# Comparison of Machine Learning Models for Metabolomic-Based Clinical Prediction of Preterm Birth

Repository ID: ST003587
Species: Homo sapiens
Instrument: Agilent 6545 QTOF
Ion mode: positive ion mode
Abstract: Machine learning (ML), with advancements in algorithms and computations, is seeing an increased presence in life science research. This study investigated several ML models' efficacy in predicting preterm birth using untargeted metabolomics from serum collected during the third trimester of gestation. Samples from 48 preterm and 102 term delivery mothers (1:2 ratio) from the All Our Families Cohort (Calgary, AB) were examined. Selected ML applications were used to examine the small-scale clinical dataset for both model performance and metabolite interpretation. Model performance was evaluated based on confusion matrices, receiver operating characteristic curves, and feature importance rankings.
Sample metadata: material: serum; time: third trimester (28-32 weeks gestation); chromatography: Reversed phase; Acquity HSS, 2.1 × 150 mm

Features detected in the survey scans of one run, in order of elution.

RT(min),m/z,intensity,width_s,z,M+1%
10.64,236.164,1.5e3,4,-,-
10.64,401.265,6.7e2,5,-,-
10.65,399.250,2.2e3,3,1,17
10.65,161.096,1.3e3,3,-,-
10.66,589.901,1.3e3,13,2,72
10.66,296.153,1.1e3,3,2,40
10.66,299.162,9.6e2,4,-,-
10.66,473.329,9.3e2,13,-,-
10.66,444.307,5.3e2,4,-,-
10.67,199.093,1.2e3,5,-,-
10.67,464.313,8.1e2,8,-,-
10.67,167.072,7.1e2,4,-,-
10.70,570.867,1.4e3,13,2,43
10.70,283.224,9.3e2,6,-,-
10.71,115.964,1.7e3,133,-,-
10.71,567.887,1.5e3,13,-,-
10.71,327.250,5.6e2,11,-,-
10.71,694.477,6.3e2,11,-,-
10.72,687.438,6.9e2,12,-,-
10.74,570.365,2.3e3,12,-,-
10.74,693.474,1.7e3,10,-,-
10.74,568.389,9.3e2,14,-,-
10.74,688.518,5.2e2,10,-,-
10.74,503.354,5.0e2,6,-,-
10.75,371.275,7.3e2,11,-,-
10.75,883.594,5.8e2,10,-,-
10.76,450.814,1.5e3,12,2,56
10.76,397.197,5.7e2,5,-,-
10.77,453.292,3.0e3,12,2,49
10.77,311.197,5.5e2,5,-,-
10.78,665.927,5.8e2,14,-,-
10.79,335.124,1.2e3,4,1,23
10.80,662.947,5.0e2,12,-,-
10.80,665.425,8.2e2,13,1,35
10.81,367.187,1.1e3,5,-,-
10.81,567.349,9.6e2,4,1,32
10.82,548.353,2.6e3,12,2,57
10.83,545.875,1.6e3,13,2,60
10.85,409.198,3.6e3,4,1,21
10.87,438.287,1.2e3,10,-,-
10.87,431.279,2.0e3,13,2,40
10.88,649.448,1.2e3,9,-,-
10.89,402.263,6.9e2,3,-,-
10.90,314.304,2.7e3,3,1,16
10.90,269.246,1.6e3,4,-,-
10.90,853.584,5.0e2,10,-,-
10.91,839.568,8.5e2,8,1,38
10.91,438.788,6.0e2,10,-,-
10.92,495.292,2.2e3,3,1,25
10.92,339.157,8.6e2,4,-,-
10.92,465.244,6.9e2,4,-,-
10.92,518.367,5.0e2,2,-,-
10.93,363.111,5.1e2,4,-,-
10.94,579.292,3.4e3,3,1,29
10.94,643.412,1.2e3,12,-,-
10.94,640.934,6.8e2,10,-,-
10.95,324.216,4.0e3,4,1,16
10.95,428.801,9.1e2,12,-,-
10.95,205.085,5.7e2,3,-,-
10.96,409.198,3.2e3,5,1,24
10.96,526.339,2.8e3,12,2,50
10.96,523.861,1.5e3,12,1,22
10.96,643.913,6.6e2,14,-,-
10.96,317.114,5.0e2,5,-,-
10.97,411.092,9.4e2,3,1,34
10.98,524.363,9.7e2,10,-,-
10.98,619.423,6.7e2,10,-,-
11.01,621.901,8.0e2,11,2,46
11.01,354.263,1.4e3,4,1,30
11.01,253.143,8.1e2,4,-,-
11.03,618.921,7.5e2,13,-,-
11.03,621.399,1.2e3,13,-,-
11.04,355.244,1.0e3,5,-,-
11.04,488.810,6.3e2,8,-,-
11.05,795.542,9.2e2,9,1,43
11.06,409.265,1.1e3,12,-,-
11.08,504.326,2.5e3,12,2,47
11.08,501.848,1.6e3,11,-,-
11.08,409.767,6.5e2,12,-,-
11.08,340.393,5.7e2,19,-,-
11.08,605.421,5.3e2,9,-,-
11.11,599.888,9.3e2,12,-,-
11.11,502.350,8.3e2,12,-,-
11.12,283.224,3.6e3,5,1,16
11.12,596.908,8.1e2,11,-,-
11.12,297.240,5.0e2,13,-,-
11.13,599.386,1.3e3,12,1,30
11.13,347.255,5.2e2,8,-,-
11.15,581.365,6.8e2,7,-,-
11.17,597.410,5.3e2,14,-,-
11.21,479.835,1.0e3,11,2,62
11.21,352.245,6.6e2,4,-,-
11.22,361.177,2.4e3,6,1,23
11.22,482.314,2.4e3,10,2,44
11.22,577.373,1.4e3,13,-,-
11.22,751.516,8.8e2,9,-,-
11.22,574.895,1.0e3,12,-,-
11.23,577.875,7.8e2,12,-,-
11.24,366.207,1.8e3,3,1,20
11.25,575.396,6.1e2,12,-,-
